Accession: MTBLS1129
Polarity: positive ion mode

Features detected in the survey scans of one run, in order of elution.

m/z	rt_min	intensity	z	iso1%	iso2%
342.336	6.34	9.2e3	-	-	-
260.658	6.34	9.0e3	-	-	-
543.278	6.34	7.0e3	-	-	-
277.154	6.34	2.0e4	-	-	-
534.791	6.34	1.0e4	1	44	-
553.797	6.34	1.0e4	2	55	-
565.783	6.34	9.7e3	-	-	-
765.978	6.35	2.0e4	2	100	-
564.315	6.35	1.9e4	-	-	-
240.099	6.35	1.8e4	-	-	-
402.356	6.35	1.3e4	1	27	-
788.987	6.35	1.2e4	2	88	-
557.798	6.35	1.1e4	2	44	-
520.834	6.35	1.1e4	2	79	-
365.198	6.35	9.3e3	3	66	-
559.384	6.35	7.3e3	-	-	-
540.307	6.35	5.8e3	-	-	-
539.813	6.35	5.8e3	-	-	-
557.289	6.35	5.3e3	-	-	-
597.281	6.35	3.1e4	-	-	-
522.771	6.35	1.7e4	-	-	-
529.323	6.35	1.6e4	-	-	-
301.634	6.35	1.4e4	2	39	-
570.350	6.35	1.1e4	-	-	-
797.474	6.35	1.0e4	2	73	-
598.277	6.35	1.0e4	-	-	-
318.613	6.35	7.8e3	-	-	-
602.272	6.35	5.8e3	-	-	-
529.820	6.35	4.9e3	2	103	-
309.624	6.36	3.9e4	2	32	-
778.985	6.36	9.6e3	2	108	-
595.275	6.36	9.0e3	1	45	-
321.209	6.36	8.7e3	-	-	-
273.166	6.36	7.9e3	2	54	-
541.328	6.36	7.8e3	2	64	-
318.119	6.36	7.3e3	-	-	-
810.481	6.36	5.4e3	2	86	-
489.357	6.36	3.8e4	1	15	-
560.414	6.36	6.0e3	-	-	-
471.331	6.37	2.3e4	-	-	-
586.308	6.37	5.5e3	-	-	-
603.297	6.37	1.6e4	1	24	-
555.293	6.37	1.2e4	1	24	-
306.129	6.37	9.1e3	2	23	-
427.306	6.38	3.2e4	-	-	-
472.360	6.38	1.9e4	-	-	-
521.794	6.38	9.7e3	-	-	-
611.249	6.38	8.5e3	-	-	-
437.206	6.38	7.9e3	-	-	-
435.298	6.38	5.9e3	-	-	-
509.285	6.38	5.2e3	-	-	-
465.260	6.38	4.9e3	-	-	-
383.278	6.38	2.3e4	-	-	-
428.334	6.38	2.1e4	1	23	-
118.065	6.38	1.5e4	-	-	-
271.154	6.38	9.8e3	1	21	-
384.307	6.38	8.5e3	1	23	-
356.280	6.38	5.3e3	-	-	-
473.266	6.39	3.8e4	1	21	-
337.274	6.39	3.3e4	1	22	-
531.267	6.39	2.1e4	1	20	-
143.996	6.39	7.4e3	-	-	-
130.966	6.39	6.4e3	-	-	-
274.121	6.39	6.2e3	-	-	-
473.369	6.39	5.3e3	-	-	-
371.262	6.39	5.1e3	2	45	-
214.089	6.39	3.1e4	1	11	5
158.027	6.39	2.0e4	-	-	-
547.235	6.39	1.9e4	1	21	-
214.918	6.39	1.5e4	-	-	-
142.977	6.39	1.4e4	-	-	-
84.960	6.39	1.4e4	-	-	-
317.208	6.39	1.1e4	-	-	-
98.961	6.39	8.6e3	-	-	-
491.276	6.39	6.4e3	-	-	-
91.505	6.39	5.7e3	-	-	-
167.012	6.39	5.6e3	-	-	-
156.040	6.39	5.2e3	-	-	-
61.008	6.39	5.2e3	-	-	-
124.086	6.40	2.1e4	-	-	-
97.991	6.40	2.0e4	-	-	-
507.298	6.40	1.8e4	2	45	-
303.231	6.40	1.1e4	1	22	-
140.998	6.40	8.4e3	-	-	-
110.008	6.40	7.8e3	-	-	-
123.040	6.40	7.4e3	-	-	-
112.978	6.40	6.0e3	-	-	-
113.963	6.40	5.2e3	-	-	-
128.950	6.40	5.1e3	-	-	-
81.521	6.40	1.5e4	-	-	-
90.507	6.40	1.3e4	-	-	-
279.092	6.40	1.0e4	-	-	-
626.368	6.41	1.4e4	1	27	-
782.563	6.41	8.4e3	-	-	-
115.963	6.41	5.6e3	-	-	-
371.267	6.41	5.0e3	-	-	-
725.557	6.41	4.8e3	-	-	-
629.311	6.42	1.7e4	1	27	-
278.604	6.42	8.3e3	-	-	-
301.609	6.42	7.7e3	-	-	-
536.228	6.43	1.0e4	-	-	-
251.642	6.43	2.4e4	2	40	-
457.202	6.43	2.2e4	-	-	-
498.230	6.43	1.8e4	-	-	-
518.759	6.43	8.6e3	-	-	-
314.643	6.43	8.2e3	1	23	-
544.758	6.43	8.0e3	-	-	-
251.645	6.44	2.5e4	2	39	-
308.294	6.44	2.2e4	1	23	-
510.354	6.44	1.7e4	1	21	-
539.279	6.44	1.6e4	2	52	-
959.604	6.44	1.5e4	1	44	-
481.930	6.44	1.1e4	-	-	-
252.646	6.44	5.2e3	-	-	-
462.518	6.44	4.8e3	-	-	-
512.317	6.44	2.8e4	2	67	-
372.348	6.44	1.2e4	1	21	-
778.929	6.44	1.1e4	2	65	-
323.135	6.44	7.5e3	-	-	-
529.293	6.44	7.4e3	2	56	-
419.252	6.44	6.8e3	-	-	-
791.965	6.44	6.6e3	2	93	-
489.772	6.44	6.0e3	2	54	-
498.787	6.44	5.8e3	-	-	-
520.540	6.44	4.9e3	-	-	-
590.330	6.45	1.1e4	-	-	-
805.002	6.45	6.1e3	2	96	-
757.922	6.45	1.2e4	2	76	-
290.640	6.45	1.0e4	-	-	-
422.299	6.45	7.6e3	1	25	-
489.781	6.45	6.6e3	2	50	-
368.550	6.45	5.1e3	3	56	-
304.625	6.45	5.0e3	-	-	-
497.752	6.45	4.8e3	-	-	-
289.651	6.46	2.7e4	-	-	-
550.315	6.46	1.6e4	2	49	-
373.872	6.46	1.4e4	3	63	-
552.318	6.46	1.2e4	2	60	-
271.650	6.46	1.2e4	2	31	-
470.289	6.46	8.9e3	2	74	-
939.565	6.46	7.6e3	1	52	36
159.947	6.46	5.9e3	-	-	-
533.842	6.46	3.8e4	1	14	-
533.345	6.46	2.9e4	1	34	-
528.329	6.46	2.1e4	-	-	-
917.594	6.46	1.5e4	1	50	18
794.014	6.46	1.0e4	2	103	-
288.141	6.46	5.4e3	-	-	-
184.074	6.47	4.1e4	1	6	-
526.888	6.47	3.6e4	-	-	-
273.166	6.47	3.3e4	-	-	-
525.594	6.47	2.7e4	-	-	-
282.652	6.47	1.5e4	2	29	-
280.959	6.47	1.4e4	-	-	-
512.671	6.47	7.3e3	-	-	-
738.945	6.47	5.9e3	2	79	-
811.488	6.47	4.8e3	2	55	-
759.972	6.47	2.2e4	1	41	-
501.301	6.47	8.6e3	2	37	-
543.329	6.47	6.5e3	2	51	-
417.236	6.48	3.2e4	1	17	-
364.259	6.48	2.7e4	1	19	-
456.218	6.48	2.6e4	-	-	-
477.778	6.48	1.7e4	-	-	-
770.962	6.48	1.5e4	2	83	-
981.611	6.48	1.3e4	1	76	-
499.531	6.48	1.3e4	-	-	-
395.255	6.48	1.1e4	1	22	-
998.089	6.48	1.0e4	1	34	-
507.287	6.48	1.0e4	-	-	-
551.314	6.48	7.5e3	-	-	-
506.785	6.48	7.1e3	-	-	-
915.548	6.48	6.6e3	1	32	-
441.047	6.48	6.5e3	-	-	-
956.060	6.48	5.8e3	-	-	-
989.606	6.48	5.3e3	2	118	-
751.983	6.48	4.9e3	2	129	-
521.326	6.48	2.7e4	2	42	-
482.586	6.48	2.7e4	-	-	-
875.585	6.48	2.3e4	1	45	16
508.286	6.48	1.9e4	2	48	-
736.917	6.48	1.8e4	2	80	-
479.297	6.48	1.4e4	2	51	-
290.151	6.48	8.4e3	-	-	-
460.500	6.48	7.7e3	-	-	-
897.556	6.48	7.6e3	1	57	29
728.931	6.48	7.3e3	2	89	-
709.957	6.48	7.3e3	2	83	-
512.823	6.48	7.0e3	-	-	-
644.499	6.48	5.1e3	-	-	-
931.497	6.48	4.9e3	1	47	54
260.658	6.49	3.8e4	2	26	-
509.287	6.49	9.8e3	2	40	-
780.994	6.49	8.8e3	2	79	-
870.488	6.49	7.3e3	1	43	-
510.786	6.49	6.4e3	-	-	-
470.298	6.49	6.2e3	-	-	-
471.326	6.49	5.3e3	-	-	-
474.230	6.49	1.6e4	-	-	-
518.775	6.49	1.1e4	-	-	-
230.638	6.49	1.0e4	-	-	-
251.152	6.49	9.7e3	-	-	-
494.219	6.49	8.6e3	1	29	42
451.211	6.49	6.6e3	-	-	-
476.749	6.49	6.5e3	-	-	-
583.443	6.49	6.5e3	-	-	-
480.741	6.50	1.5e4	-	-	-
239.636	6.50	1.1e4	-	-	-
321.212	6.51	1.5e4	-	-	-
130.966	6.51	7.9e3	-	-	-
522.249	6.52	1.5e4	-	-	-
564.297	6.52	7.7e3	1	28	-
293.661	6.52	6.5e3	-	-	-
327.290	6.52	6.4e3	-	-	-
489.364	6.52	5.2e3	-	-	-
594.353	6.53	3.8e4	1	26	10
305.662	6.53	1.9e4	2	36	-
267.648	6.53	6.7e3	-	-	-
518.260	6.53	3.1e4	-	-	-
457.204	6.54	1.0e4	-	-	-
300.991	6.54	5.0e3	-	-	-
480.534	6.54	3.7e4	1	6	-
361.233	6.54	1.0e4	-	-	-
539.276	6.54	5.2e3	-	-	-
468.309	6.55	2.7e4	1	19	-
544.757	6.55	6.4e3	-	-	-
427.303	6.55	5.6e3	-	-	-
279.233	6.55	5.5e3	-	-	-
629.313	6.55	1.9e4	-	-	-
579.815	6.55	5.2e3	2	73	-
322.631	6.56	2.0e4	1	16	10
289.658	6.56	1.8e4	-	-	-
623.297	6.56	1.6e4	-	-	-
406.276	6.56	1.3e4	1	23	-
331.127	6.56	5.7e3	-	-	-
399.177	6.56	5.7e3	-	-	-
581.306	6.56	1.8e4	1	25	9
489.280	6.56	1.6e4	1	52	-
637.265	6.56	1.2e4	1	26	-
535.330	6.56	9.8e3	2	55	-
319.135	6.56	9.1e3	2	40	-
452.371	6.56	5.1e3	-	-	-
621.296	6.57	1.3e4	1	27	-
361.230	6.57	1.0e4	-	-	-
563.299	6.57	8.0e3	-	-	-
644.262	6.57	6.2e3	-	-	-
274.656	6.57	3.7e4	-	-	-
510.586	6.57	1.1e4	-	-	-
326.380	6.58	8.2e3	-	-	-
665.464	6.58	5.2e3	-	-	-
533.336	6.58	2.1e4	1	22	-
562.246	6.59	1.0e4	-	-	-
512.308	6.59	4.1e4	2	54	-
491.287	6.59	8.8e3	2	61	-
506.811	6.59	5.0e3	-	-	-
360.362	6.60	9.4e3	1	24	-
491.279	6.60	8.2e3	-	-	-
448.316	6.60	5.4e3	-	-	-
252.640	6.61	1.5e4	2	24	-
270.609	6.61	1.3e4	-	-	-
520.234	6.61	1.1e4	-	-	-
504.819	6.61	5.6e3	-	-	-
243.644	6.62	2.6e4	2	38	-
441.208	6.62	1.6e4	1	22	-
446.303	6.62	1.5e4	1	24	-
465.926	6.62	1.1e4	-	-	-
390.277	6.62	9.3e3	1	24	-
502.762	6.62	8.5e3	-	-	-
522.235	6.62	5.9e3	-	-	-
486.523	6.62	5.0e3	-	-	-
443.246	6.62	2.7e4	-	-	-
965.564	6.62	2.2e4	1	48	21
310.309	6.62	1.7e4	1	21	-
358.367	6.62	1.0e4	1	27	-
471.283	6.62	9.7e3	-	-	-
565.257	6.62	8.3e3	-	-	-
244.648	6.62	6.2e3	-	-	-
501.232	6.62	5.5e3	-	-	-
365.304	6.62	5.0e3	1	27	-
927.614	6.62	4.8e3	1	52	-
505.319	6.63	2.4e4	2	48	-
482.234	6.63	2.2e4	-	-	-
525.822	6.63	1.6e4	2	39	-
265.676	6.63	9.1e3	-	-	-
592.327	6.63	8.9e3	1	31	-
808.575	6.63	6.9e3	-	-	-
534.297	6.63	4.8e3	1	44	-
586.326	6.64	2.2e4	1	24	-
272.659	6.64	2.1e4	2	36	-
570.598	6.64	1.3e4	-	-	-
548.795	6.64	1.0e4	-	-	-
547.346	6.64	8.4e3	2	38	-
780.527	6.64	6.7e3	-	-	-
315.642	6.64	4.8e3	2	31	-
485.782	6.64	4.8e3	-	-	-
528.341	6.64	3.4e4	-	-	-
632.322	6.64	1.4e4	1	32	-
655.328	6.64	8.5e3	1	29	-
361.237	6.64	8.0e3	-	-	-
468.530	6.64	7.1e3	-	-	-
463.209	6.64	6.3e3	-	-	-
494.318	6.64	5.8e3	-	-	-
285.674	6.65	1.2e4	2	43	-
368.352	6.65	1.1e4	-	-	-
369.350	6.65	7.5e3	-	-	-
335.637	6.65	5.5e3	-	-	-
450.296	6.65	1.7e4	1	19	-
253.633	6.65	1.4e4	2	23	-
463.214	6.65	6.7e3	-	-	-
490.290	6.66	1.2e4	-	-	-
736.480	6.66	6.9e3	1	40	-
492.346	6.67	9.7e3	-	-	-
375.249	6.67	1.2e4	1	20	-
598.387	6.67	5.0e3	1	35	-
594.305	6.68	2.3e4	-	-	-
473.264	6.68	1.8e4	-	-	-
510.766	6.68	1.6e4	-	-	-
532.576	6.68	1.2e4	-	-	-
529.337	6.68	9.7e3	-	-	-
617.315	6.68	9.2e3	1	26	-
316.631	6.68	9.0e3	2	31	-
766.528	6.68	8.2e3	1	46	-
617.309	6.68	8.7e3	1	27	-
611.296	6.68	6.2e3	-	-	-
506.810	6.69	1.0e4	1	17	-
489.361	6.69	5.0e3	-	-	-
360.361	6.69	2.0e4	1	26	-
692.455	6.69	6.2e3	1	37	-
550.308	6.69	5.7e3	-	-	-
722.504	6.70	1.3e4	1	41	18
395.277	6.70	6.9e3	1	25	-
371.274	6.70	2.6e4	1	23	-
305.269	6.70	2.4e4	1	16	-
350.325	6.70	1.8e4	1	23	-
349.293	6.70	1.2e4	-	-	-
542.440	6.71	1.3e4	1	29	-
151.096	6.71	6.4e3	-	-	-
678.476	6.72	1.8e4	1	35	7
244.149	6.72	6.3e3	-	-	-
464.814	6.72	3.1e4	1	36	-
483.287	6.72	2.7e4	2	57	-
228.233	6.72	2.1e4	-	-	-
465.537	6.72	2.0e4	-	-	-
465.713	6.72	1.1e4	-	-	-
965.561	6.72	6.9e3	1	48	20
477.287	6.73	1.3e4	2	64	-
279.092	6.73	1.1e4	-	-	-
595.314	6.73	8.3e3	-	-	-
452.530	6.73	2.7e4	-	-	-
273.667	6.73	1.9e4	-	-	-
727.562	6.73	4.9e3	-	-	-
245.635	6.74	3.2e4	2	24	-
474.294	6.74	3.1e4	1	37	-
447.218	6.74	1.5e4	1	20	-
280.300	6.74	7.6e3	-	-	-
648.430	6.74	5.4e3	-	-	-
266.658	6.74	5.0e3	-	-	-
490.264	6.74	1.3e4	-	-	-
810.592	6.74	5.4e3	-	-	-
494.358	6.75	3.0e4	1	26	-
634.452	6.75	2.2e4	1	32	7
516.343	6.75	8.3e3	1	22	-
639.408	6.75	4.8e3	1	33	-
625.391	6.76	5.4e3	-	-	-
590.425	6.77	2.4e4	1	30	6
125.087	6.77	5.1e3	-	-	-
604.407	6.77	5.0e3	1	37	-
546.398	6.78	1.9e4	1	29	-
558.352	6.79	2.2e4	1	25	-
349.273	6.79	1.7e4	1	24	-
123.040	6.79	6.8e3	-	-	-
512.307	6.79	1.9e4	1	21	-
264.644	6.79	1.2e4	-	-	-
485.234	6.79	1.2e4	-	-	-
528.278	6.79	6.6e3	-	-	-
551.352	6.79	6.2e3	-	-	-
677.337	6.79	5.5e3	1	39	-
534.392	6.80	2.1e4	1	25	-
97.992	6.80	1.8e4	-	-	-
394.270	6.80	6.8e3	-	-	-
490.557	6.80	5.5e3	-	-	-
537.369	6.80	2.3e4	-	-	-
502.372	6.80	1.1e4	-	-	-
279.096	6.80	9.9e3	-	-	-
560.379	6.80	5.3e3	1	25	-
532.382	6.81	3.4e4	1	23	-
81.521	6.81	1.7e4	-	-	-
644.376	6.81	1.4e4	-	-	-
112.978	6.81	6.1e3	-	-	-
61.008	6.81	6.0e3	-	-	-
110.009	6.81	9.9e3	-	-	-
463.303	6.81	8.7e3	-	-	-
184.003	6.81	5.7e3	-	-	-
143.996	6.82	8.7e3	-	-	-
419.274	6.82	7.8e3	-	-	-
458.346	6.82	5.8e3	-	-	-
360.363	6.83	4.0e4	1	24	3
142.977	6.83	1.4e4	-	-	-
313.273	6.83	2.2e4	1	19	-
375.250	6.83	6.3e3	-	-	-
